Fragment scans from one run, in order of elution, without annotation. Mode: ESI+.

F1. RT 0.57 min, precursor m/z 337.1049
m/z,I
337.105,1000
166.084,151
290.955,124
280.008,97
237.038,92
216.973,84
236.039,84
289.038,84
201.008,81
128.061,73

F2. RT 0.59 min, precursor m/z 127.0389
m/z,I
84.958,1000
127.036,619
102.968,172
98.983,77
120.965,74
120.982,65

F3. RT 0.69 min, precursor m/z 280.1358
m/z,I
136.075,1000
150.059,721
116.069,511
133.032,261
280.138,186
104.053,180
118.082,144
264.124,129
168.069,123
117.067,108

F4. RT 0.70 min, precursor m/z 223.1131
m/z,I
176.108,1000
177.112,267
165.049,100
223.111,91
115.110,83
163.031,83
177.090,78
101.059,74
176.050,74
84.958,71

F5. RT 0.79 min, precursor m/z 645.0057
m/z,I
645.015,1000
201.879,253
535.516,253
376.135,247
467.008,247
602.033,240
185.096,233
523.989,226
310.018,219
116.975,206

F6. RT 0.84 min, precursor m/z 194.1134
m/z,I
135.045,1000
171.955,356
188.965,317
165.102,298
181.063,269
170.975,250
83.047,231
149.001,231
153.948,192
189.967,192

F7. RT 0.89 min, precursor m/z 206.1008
m/z,I
188.071,1000
146.060,530
118.063,190
132.081,122
144.080,95
159.089,91
189.070,83
142.062,53
147.061,51
163.013,45

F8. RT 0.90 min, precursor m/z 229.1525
m/z,I
116.069,1000
229.155,530
86.098,240
169.005,67
204.973,65
183.033,63
117.075,61
185.158,59
141.960,55
220.109,55

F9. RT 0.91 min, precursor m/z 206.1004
m/z,I
188.071,1000
146.060,252
144.080,130
118.063,126
159.093,122
189.075,118
132.079,73
147.063,61
170.059,56
143.071,38

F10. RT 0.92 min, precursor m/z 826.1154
m/z,I
622.032,1000
205.098,201
189.081,149
188.074,128
540.005,123
118.999,90
457.435,88
221.012,85
476.989,85
594.991,85

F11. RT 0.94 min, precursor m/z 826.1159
m/z,I
622.029,1000
205.095,325
188.071,150
413.974,129
623.025,129
146.060,110
539.999,89
644.011,89
470.852,87
524.799,87

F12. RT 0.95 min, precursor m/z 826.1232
m/z,I
622.030,1000
205.098,263
623.030,133
558.016,114
644.017,108
248.920,88
203.054,82
624.040,82
267.230,74
653.533,72

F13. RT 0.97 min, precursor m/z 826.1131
m/z,I
622.035,1000
188.070,318
623.017,181
205.096,163
621.978,113
146.063,84
132.080,81
203.050,81
662.439,79
782.585,77

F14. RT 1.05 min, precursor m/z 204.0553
m/z,I
188.070,1000
146.059,374
118.065,109
132.083,64
130.064,63
144.082,52
142.068,48
159.092,48
115.054,46
155.059,41

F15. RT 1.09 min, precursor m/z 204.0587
m/z,I
188.070,1000
146.059,222
118.063,85
188.958,83
81.072,72
135.007,68
128.068,64
116.994,61
174.990,61
98.980,53

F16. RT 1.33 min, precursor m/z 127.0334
m/z,I
84.960,1000
120.978,193
124.956,165
105.004,112
109.028,112
116.969,80
102.971,72
85.966,64

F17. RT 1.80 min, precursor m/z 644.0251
m/z,I
572.919,1000
83.020,871
541.991,795
373.251,743
185.096,718
641.008,718
244.128,666
380.399,666
173.099,641
238.899,641

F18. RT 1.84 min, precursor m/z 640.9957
m/z,I
204.093,1000
302.071,904
434.907,692
332.032,673
337.109,615
559.621,596
428.906,577
295.945,558
457.987,558
496.998,558

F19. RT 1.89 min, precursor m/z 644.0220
m/z,I
280.312,1000
641.008,1000
585.985,744
602.024,744
187.106,721
382.463,721
557.813,721
351.954,697
499.458,697
533.782,651

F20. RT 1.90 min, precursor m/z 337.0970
m/z,I
209.019,1000
136.072,803
219.154,803
329.153,627
331.214,627
187.110,529
310.187,529
319.203,490
214.038,470
243.943,470

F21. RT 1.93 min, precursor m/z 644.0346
m/z,I
569.659,1000
470.548,883
464.000,861
468.180,861
455.508,814
554.554,790
183.047,767
177.047,744
367.656,744
510.565,744

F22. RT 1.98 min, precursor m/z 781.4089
m/z,I
781.407,1000
187.107,436
355.201,216
199.112,135
553.300,128
171.112,115
201.130,106
194.121,99
697.813,94
481.013,87

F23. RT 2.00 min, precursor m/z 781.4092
m/z,I
781.409,1000
187.106,416
355.198,238
199.110,180
367.195,160
553.301,133
181.097,106
169.132,91
356.193,85
427.217,78

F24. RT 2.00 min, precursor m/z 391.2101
m/z,I
187.108,1000
367.196,349
188.111,214
201.123,195
171.114,182
199.104,160
358.902,132
166.123,120
370.014,120
249.144,116

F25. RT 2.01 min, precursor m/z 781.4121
m/z,I
781.408,1000
187.111,225
367.204,203
355.196,201
181.097,152
171.113,149
270.146,79
199.111,74
229.117,69
280.169,67

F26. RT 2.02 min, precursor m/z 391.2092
m/z,I
187.108,1000
188.110,284
181.097,257
201.126,231
229.119,182
339.204,132
255.138,129
277.870,122
213.169,116
284.920,112

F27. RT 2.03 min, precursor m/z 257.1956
m/z,I
238.180,1000
257.192,577
220.171,506
176.142,211
149.099,205
140.071,186
123.105,167
214.160,167
234.926,167
112.084,160

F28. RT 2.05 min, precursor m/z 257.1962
m/z,I
220.172,1000
166.863,704
237.033,535
149.067,493
245.934,493
238.179,479
134.991,394
240.934,380
238.226,324
218.157,296

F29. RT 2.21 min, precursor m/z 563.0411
m/z,I
293.014,1000
271.037,265
294.013,254
295.018,118
123.113,95
138.053,85
544.038,83
251.116,73
429.168,73
302.068,71

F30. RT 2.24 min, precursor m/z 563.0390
m/z,I
293.014,1000
271.032,122
295.007,119
294.015,78
311.025,43
521.008,39
292.942,37
156.011,36
295.104,36
312.028,36

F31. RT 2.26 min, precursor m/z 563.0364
m/z,I
293.012,1000
295.008,156
294.018,122
441.034,109
271.027,106
356.680,98
241.043,88
256.087,85
295.105,85
433.008,85

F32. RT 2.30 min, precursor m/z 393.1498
m/z,I
393.148,1000
216.087,757
300.106,500
301.115,213
288.094,167
203.081,153
297.073,143
352.991,130
290.101,123
315.167,123

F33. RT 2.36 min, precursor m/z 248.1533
m/z,I
225.092,1000
248.151,554
229.200,450
155.117,415
118.085,335
226.096,319
212.176,126
204.228,120
119.049,115
112.111,113

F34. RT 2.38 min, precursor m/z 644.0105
m/z,I
644.002,1000
204.088,179
428.051,179
641.008,143
505.471,133
310.081,130
205.108,117
375.937,117
472.133,117
384.183,114

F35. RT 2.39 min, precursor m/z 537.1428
m/z,I
241.039,1000
389.090,812
371.078,766
223.025,512
205.018,397
372.078,177
259.048,154
390.098,102
391.086,87
224.028,77

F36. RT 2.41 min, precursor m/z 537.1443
m/z,I
241.039,1000
223.027,793
389.089,589
371.079,449
205.017,169
390.101,117
245.032,84
259.052,82
224.029,74
372.091,74

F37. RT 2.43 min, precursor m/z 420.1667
m/z,I
305.103,1000
151.041,426
287.077,151
306.104,109
163.040,103
208.059,97
352.004,97
169.054,89
288.123,89
388.062,86

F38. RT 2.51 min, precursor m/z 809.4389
m/z,I
809.448,1000
215.142,662
367.195,577
581.326,272
326.173,193
383.220,193
201.128,164
199.107,131
441.694,125
269.057,115

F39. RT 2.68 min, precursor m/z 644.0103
m/z,I
644.007,1000
316.074,107
357.008,107
145.962,101
641.001,101
626.083,97
412.401,94
560.708,88
344.877,85
354.108,85

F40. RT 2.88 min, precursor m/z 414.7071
m/z,I
116.070,1000
343.681,231
129.105,139
159.124,139
331.211,97
371.293,90
120.078,87
399.720,87
245.116,85
86.090,78

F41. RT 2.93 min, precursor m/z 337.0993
m/z,I
182.079,1000
164.072,958
276.052,563
126.090,507
81.070,493
328.674,493
117.092,479
255.119,423
262.943,423
335.160,423

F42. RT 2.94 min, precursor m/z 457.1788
m/z,I
332.102,1000
314.090,222
332.723,140
457.179,140
216.109,127
164.072,106
245.105,106
333.100,106
422.449,106
169.967,103

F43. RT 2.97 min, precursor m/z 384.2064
m/z,I
384.203,1000
260.127,785
261.131,232
237.160,148
201.114,145
331.223,140
291.174,131
299.098,115
360.247,115
229.273,109

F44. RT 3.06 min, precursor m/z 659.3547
m/z,I
659.355,1000
229.151,219
572.321,192
333.156,134
135.088,125
226.154,122
220.086,113
640.251,110
657.415,107
180.111,104

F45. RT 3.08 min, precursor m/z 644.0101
m/z,I
644.011,1000
417.823,103
200.089,96
532.737,94
145.029,89
553.528,89
562.352,86
129.102,84
230.045,84
322.062,79

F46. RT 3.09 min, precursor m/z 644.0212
m/z,I
644.013,1000
641.009,202
458.295,131
420.029,99
622.027,99
449.410,94
484.588,94
559.296,94
451.839,89
512.682,89

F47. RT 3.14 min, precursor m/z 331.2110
m/z,I
331.209,1000
149.058,129
329.201,106
226.020,85
251.182,85
329.132,75
241.182,68
271.063,68
265.055,66
273.123,66

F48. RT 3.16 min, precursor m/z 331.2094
m/z,I
331.210,1000
149.061,105
216.895,81
194.082,79
121.085,77
263.083,65
329.138,65
170.903,62
259.959,62
85.026,60

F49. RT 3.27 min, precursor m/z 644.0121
m/z,I
644.010,1000
380.468,119
336.855,96
447.215,96
495.202,96
328.987,93
114.969,90
140.061,90
504.188,90
544.684,90

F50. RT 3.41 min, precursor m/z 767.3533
m/z,I
519.199,1000
767.355,583
520.193,214
385.175,192
519.151,172
282.137,124
520.130,124
707.619,107
765.680,107
623.071,104

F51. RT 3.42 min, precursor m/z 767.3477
m/z,I
519.195,1000
767.342,446
520.199,302
765.328,198
501.192,126
644.289,126
385.185,115
344.174,100
412.101,94
487.328,87

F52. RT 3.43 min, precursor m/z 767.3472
m/z,I
519.198,1000
767.341,421
385.181,239
343.158,232
762.182,148
765.335,141
518.419,118
602.023,118
622.024,115
642.259,115

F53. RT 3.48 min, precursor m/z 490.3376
m/z,I
490.344,1000
85.029,160
362.105,154
361.150,148
293.213,126
372.023,116
301.109,113
166.054,107
241.756,107
163.007,104

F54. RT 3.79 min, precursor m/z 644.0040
m/z,I
644.011,1000
540.003,115
641.004,113
579.602,110
354.253,108
359.676,103
605.214,87
550.475,83
205.099,78
238.097,78

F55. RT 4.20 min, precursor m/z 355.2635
m/z,I
355.266,1000
133.100,223
159.117,194
235.155,172
119.085,164
261.187,125
195.134,122
107.088,111
171.073,111
147.119,106

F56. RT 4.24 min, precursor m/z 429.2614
m/z,I
429.261,1000
427.251,73
417.752,24
395.042,15
399.732,15
317.212,13
389.144,13
240.014,12
173.076,11
355.180,11

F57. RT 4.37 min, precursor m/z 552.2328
m/z,I
529.217,1000
413.237,342
395.227,279
530.218,246
511.209,236
493.189,208
431.249,192
414.240,155
432.250,97
415.242,89

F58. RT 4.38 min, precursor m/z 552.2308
m/z,I
529.213,1000
413.237,406
395.229,355
511.205,342
493.191,269
530.217,215
494.185,165
431.248,142
449.255,102
161.132,93

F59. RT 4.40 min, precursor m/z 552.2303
m/z,I
529.216,1000
413.238,327
511.203,311
530.217,263
531.216,231
493.191,214
395.228,138
431.247,116
547.217,75
512.208,52

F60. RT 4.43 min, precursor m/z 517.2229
m/z,I
142.938,1000
517.222,490
162.115,210
469.191,210
515.309,147
382.004,130
215.174,117
271.118,107
247.134,103
450.993,103

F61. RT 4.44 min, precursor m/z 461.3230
m/z,I
461.322,1000
161.136,48
427.282,48
366.107,47
397.065,44
449.904,44
276.109,42
109.097,40
393.291,40
147.115,39

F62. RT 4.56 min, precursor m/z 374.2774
m/z,I
355.263,1000
356.267,276
239.180,93
254.203,83
374.279,82
245.154,77
213.165,70
337.253,62
159.117,54
227.181,51

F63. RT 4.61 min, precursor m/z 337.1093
m/z,I
147.015,1000
162.977,868
325.936,868
321.148,842
252.116,816
321.223,789
180.104,763
322.125,737
171.038,684
333.220,684

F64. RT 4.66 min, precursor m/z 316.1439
m/z,I
180.103,1000
149.061,493
240.054,315
303.170,312
242.068,153
181.105,122
124.074,107
222.043,99
204.035,98
316.142,88

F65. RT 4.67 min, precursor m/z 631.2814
m/z,I
631.280,1000
347.127,778
365.134,459
359.131,310
329.119,302
366.136,203
508.212,199
254.071,194
180.101,168
303.170,154

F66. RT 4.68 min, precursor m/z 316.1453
m/z,I
180.102,1000
240.053,405
303.171,289
222.041,164
149.058,147
258.063,144
255.161,118
181.104,116
204.032,107
121.087,80

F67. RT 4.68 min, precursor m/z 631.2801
m/z,I
631.281,1000
365.138,657
347.126,452
180.103,197
329.118,126
345.152,121
236.054,119
506.197,115
348.133,109
513.315,109

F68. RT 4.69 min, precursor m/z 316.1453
m/z,I
180.104,1000
149.062,422
240.056,383
303.173,359
258.069,266
255.162,201
210.035,147
181.105,141
161.110,135
124.072,126

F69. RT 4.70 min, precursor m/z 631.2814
m/z,I
631.280,1000
347.127,340
365.138,256
204.034,175
258.062,120
401.147,115
508.200,105
345.152,103
240.055,100
329.111,100

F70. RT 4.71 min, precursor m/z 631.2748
m/z,I
631.284,1000
365.132,595
347.122,229
329.117,168
340.953,146
586.290,134
591.271,131
629.268,119
254.067,116
506.196,113

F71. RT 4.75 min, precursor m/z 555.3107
m/z,I
555.311,1000
553.289,185
274.113,106
445.710,72
299.016,70
315.055,70
530.187,68
432.371,65
480.795,65
495.497,65

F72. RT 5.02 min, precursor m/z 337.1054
m/z,I
337.103,1000
315.158,82
306.966,55
192.106,51
221.944,45
296.913,43
307.050,43
272.158,41
303.975,41
190.044,39

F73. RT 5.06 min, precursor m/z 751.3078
m/z,I
437.193,1000
438.195,267
355.262,141
748.383,105
673.165,102
439.189,91
302.162,80
305.137,80
368.364,80
622.028,80

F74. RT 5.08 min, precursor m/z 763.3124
m/z,I
299.140,1000
475.172,744
476.176,216
300.141,121
271.141,104
301.147,69
241.136,55
761.300,53
226.111,43
475.015,41

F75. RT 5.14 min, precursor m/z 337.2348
m/z,I
337.234,1000
97.996,126
161.069,93
251.912,93
299.107,82
192.022,80
335.339,77
273.139,72
213.963,67
258.963,67

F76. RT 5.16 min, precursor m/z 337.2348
m/z,I
337.235,1000
278.114,223
329.223,217
108.991,183
243.947,171
119.088,166
262.185,166
179.022,154
159.125,143
216.997,143

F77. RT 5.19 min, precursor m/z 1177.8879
m/z,I
357.279,1000
785.595,302
358.283,258
786.597,167
375.290,107
787.600,48
359.286,41
376.294,32
339.268,31
275.201,20

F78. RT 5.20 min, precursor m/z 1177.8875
m/z,I
357.280,1000
785.593,355
358.283,275
786.599,184
375.289,94
787.601,48
359.286,45
376.291,29
393.299,28
339.267,28

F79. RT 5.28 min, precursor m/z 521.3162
m/z,I
521.315,1000
475.313,350
483.499,153
459.348,145
476.302,122
503.302,114
422.927,96
333.038,91
450.250,88
481.049,86

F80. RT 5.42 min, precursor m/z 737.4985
m/z,I
737.503,1000
695.714,53
184.070,51
438.198,44
142.167,42
464.115,39
644.466,39
170.991,37
559.046,36
272.983,35

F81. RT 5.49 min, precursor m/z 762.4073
m/z,I
299.137,1000
475.174,859
476.186,321
762.404,199
184.065,180
241.136,177
583.254,177
313.274,168
532.291,162
562.316,135

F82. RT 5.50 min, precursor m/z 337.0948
m/z,I
279.165,1000
314.984,1000
115.027,775
180.108,775
85.028,725
325.655,700
172.088,650
335.232,625
146.095,550
294.900,550

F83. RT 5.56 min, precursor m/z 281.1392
m/z,I
252.263,1000
281.136,761
133.068,642
131.071,463
196.986,463
252.224,448
164.059,433
183.995,433
86.058,388
159.002,373

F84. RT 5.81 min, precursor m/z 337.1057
m/z,I
337.103,1000
221.154,112
331.220,89
315.107,80
335.134,78
333.943,71
222.900,66
292.148,59
294.904,59
314.720,59

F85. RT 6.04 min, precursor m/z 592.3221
m/z,I
301.154,1000
303.171,428
180.102,390
299.138,361
302.158,169
466.241,137
590.302,81
304.175,78
181.104,71
273.156,70

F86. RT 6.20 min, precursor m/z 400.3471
m/z,I
400.344,1000
85.026,219
398.328,129
144.104,116
283.271,101
382.337,96
341.271,75
317.710,64
295.284,62
83.088,55

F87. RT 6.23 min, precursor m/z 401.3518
m/z,I
401.346,1000
85.028,690
378.094,272
220.027,201
340.221,185
179.003,174
365.159,174
399.310,168
328.194,163
87.031,158

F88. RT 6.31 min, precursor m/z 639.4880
m/z,I
357.232,1000
339.223,983
639.489,856
375.243,451
358.235,199
340.221,198
321.212,156
376.245,94
337.103,70
636.359,46

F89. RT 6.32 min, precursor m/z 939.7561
m/z,I
639.489,1000
357.232,530
640.493,458
339.223,454
375.244,226
345.240,116
358.235,114
641.494,111
321.212,94
340.224,89

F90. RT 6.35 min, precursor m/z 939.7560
m/z,I
639.489,1000
357.233,421
640.492,369
339.222,334
375.241,179
340.226,126
641.487,101
345.237,94
358.237,81
321.211,63

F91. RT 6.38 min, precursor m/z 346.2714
m/z,I
346.271,1000
121.102,98
323.816,62
167.022,60
246.951,57
305.248,55
149.136,53
286.114,53
118.924,49
245.183,47

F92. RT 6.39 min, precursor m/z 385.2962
m/z,I
385.295,1000
95.085,139
107.086,120
97.061,86
149.060,74
191.178,62
340.234,62
367.273,62
85.101,58
323.218,58

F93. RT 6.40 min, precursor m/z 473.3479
m/z,I
473.350,1000
299.267,277
388.898,112
123.119,100
233.023,97
373.233,91
122.029,85
147.053,85
289.159,85
184.086,79

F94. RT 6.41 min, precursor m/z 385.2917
m/z,I
385.294,1000
83.087,125
370.033,115
148.059,95
346.193,85
383.214,81
84.080,76
221.188,76
99.075,74
233.118,74

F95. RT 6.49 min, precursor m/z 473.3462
m/z,I
473.343,1000
471.298,120
299.265,117
115.963,110
433.230,104
337.214,101
232.123,84
373.239,84
415.194,84
253.091,78

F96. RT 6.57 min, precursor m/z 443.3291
m/z,I
443.335,1000
165.089,192
363.167,100
117.997,93
243.140,89
267.799,89
392.857,89
441.375,89
163.139,86
318.939,86

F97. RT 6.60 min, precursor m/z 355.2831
m/z,I
355.281,1000
331.306,191
296.292,157
184.074,122
147.082,116
131.088,107
120.065,100
338.346,97
349.919,94
289.124,91

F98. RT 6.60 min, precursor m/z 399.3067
m/z,I
399.306,1000
85.030,129
376.996,124
354.932,91
373.237,86
391.899,81
388.265,79
341.264,74
195.014,72
380.770,72

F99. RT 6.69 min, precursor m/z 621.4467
m/z,I
619.441,1000
540.006,338
558.016,250
245.936,211
477.991,188
475.991,185
247.933,184
393.971,124
246.923,119
243.944,115

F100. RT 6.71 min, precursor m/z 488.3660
m/z,I
488.367,1000
313.275,241
229.039,99
197.085,93
427.149,84
314.274,78
465.258,78
478.092,78
482.142,78
162.110,76

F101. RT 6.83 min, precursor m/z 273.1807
m/z,I
273.180,1000
271.316,164
169.922,121
109.090,111
230.251,105
248.718,105
170.009,95
230.218,95
213.174,89
221.033,89

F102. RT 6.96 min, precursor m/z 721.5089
m/z,I
721.517,1000
184.076,249
581.587,202
313.279,153
580.573,98
703.578,90
331.220,87
719.611,82
239.007,76
576.234,76

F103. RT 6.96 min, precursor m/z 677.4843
m/z,I
677.485,1000
536.548,277
317.080,226
184.071,188
351.286,185
658.517,137
326.335,118
649.803,89
331.212,83
503.359,83

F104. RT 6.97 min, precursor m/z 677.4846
m/z,I
677.481,1000
536.539,171
184.074,123
541.333,94
366.296,92
509.290,92
537.520,87
540.269,84
497.194,81
613.107,81

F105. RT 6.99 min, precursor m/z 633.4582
m/z,I
633.457,1000
631.345,37
274.093,34
367.268,30
108.978,29
456.171,29
551.057,28
190.969,27
373.210,27
427.288,27

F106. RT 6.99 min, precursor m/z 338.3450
m/z,I
321.314,1000
222.062,796
128.111,727
227.135,727
126.099,682
143.002,659
196.866,659
97.063,613
97.099,613
329.192,591

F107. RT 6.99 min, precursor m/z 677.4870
m/z,I
677.478,1000
184.073,253
539.531,139
643.993,111
536.547,106
607.171,97
537.544,95
239.956,92
675.362,78
453.225,72

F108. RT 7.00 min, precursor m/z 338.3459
m/z,I
338.347,1000
321.313,305
128.111,239
121.838,178
248.218,178
329.213,167
98.095,161
209.048,161
81.071,156
115.095,156

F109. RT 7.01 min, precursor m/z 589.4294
m/z,I
589.430,1000
343.164,133
409.347,95
141.001,70
587.422,70
327.290,69
376.236,69
180.100,62
337.230,56
333.156,51

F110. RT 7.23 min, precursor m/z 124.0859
m/z,I
124.087,1000
99.946,61

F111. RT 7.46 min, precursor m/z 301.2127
m/z,I
301.212,1000
258.253,208
276.261,75
240.247,46
260.260,26
299.330,24
258.195,24
84.052,23
131.105,23
83.049,21

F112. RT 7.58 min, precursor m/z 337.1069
m/z,I
337.105,1000
303.307,51
85.064,41
203.023,36
232.855,34
153.116,32
300.801,30
267.132,29
259.082,28
90.975,26

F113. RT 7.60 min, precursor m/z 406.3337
m/z,I
406.328,1000
184.077,200
339.220,160
357.235,127
261.146,113
360.322,110
388.170,107
105.001,83
332.330,83
181.054,77

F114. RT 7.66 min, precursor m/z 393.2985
m/z,I
393.297,1000
391.316,257
230.175,74
109.089,68
184.073,63
86.098,61
339.115,57
319.071,50
337.242,50
111.080,46

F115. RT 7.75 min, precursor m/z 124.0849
m/z,I
124.086,1000
83.058,49

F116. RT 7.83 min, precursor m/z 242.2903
m/z,I
151.147,1000
187.150,1000
189.129,961
225.157,923
174.997,846

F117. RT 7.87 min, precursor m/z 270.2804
m/z,I
270.284,1000
165.027,105
222.890,91
241.963,64
230.246,47

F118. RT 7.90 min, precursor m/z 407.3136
m/z,I
407.314,1000
241.045,102
184.076,91
264.279,81
252.886,79
177.125,77
360.313,63
371.230,58
211.042,51
215.130,49

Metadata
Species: Homo sapiens
Acquired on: impact
Run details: extract: ethanol-water (9:1); time: day 18; material: feces; method: C18 reverse phase, ESI positive, Maxis Impact HD; clinical group: healthy
Data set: Malawi Legume Study
